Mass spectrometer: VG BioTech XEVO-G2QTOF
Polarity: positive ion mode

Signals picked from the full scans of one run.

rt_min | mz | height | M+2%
1.59 | 146.061 | 9.6e2 | -
2.11 | 129.035 | 3.4e2 | -
2.11 | 645.154 | 1.9e2 | -
2.11 | 130.032 | 1.5e2 | -
2.63 | 1114.562 | 5.7e2 | -
2.63 | 261.572 | 3.6e2 | -
3.15 | 202.123 | 4.9e2 | -
3.15 | 651.170 | 1.5e2 | -
3.66 | 146.057 | 4.1e2 | -
3.66 | 347.201 | 2.4e2 | -
4.18 | 1167.457 | 3.7e2 | -
4.18 | 182.188 | 7.5e1 | -
4.70 | 1134.519 | 5.0e2 | -
4.70 | 338.328 | 2.2e2 | -
4.70 | 1140.524 | 1.8e2 | -
4.70 | 318.164 | 1.1e2 | -
4.70 | 90.009 | 8.6e1 | -
4.70 | 181.057 | 7.0e1 | -
5.22 | 223.986 | 5.1e2 | -
5.22 | 453.175 | 2.9e2 | -
5.22 | 170.091 | 2.3e2 | -
5.22 | 1157.516 | 1.4e2 | -
5.22 | 1158.497 | 7.9e1 | -
5.74 | 602.250 | 6.4e2 | -
5.74 | 110.518 | 2.2e2 | -
5.74 | 1169.462 | 2.0e2 | -
5.74 | 1168.429 | 1.9e2 | -
5.74 | 1200.427 | 1.4e2 | -
5.74 | 556.122 | 1.2e2 | -
6.26 | 470.157 | 7.9e2 | -
6.26 | 116.068 | 4.3e2 | -
6.26 | 503.142 | 4.2e2 | -
6.26 | 156.989 | 2.9e2 | -
6.26 | 376.197 | 2.6e2 | -
6.26 | 128.952 | 2.3e2 | -
6.26 | 89.508 | 2.0e2 | -
6.26 | 816.409 | 8.6e1 | -
6.78 | 226.050 | 3.3e2 | -
6.78 | 394.208 | 3.3e2 | -
6.78 | 280.090 | 2.6e2 | -
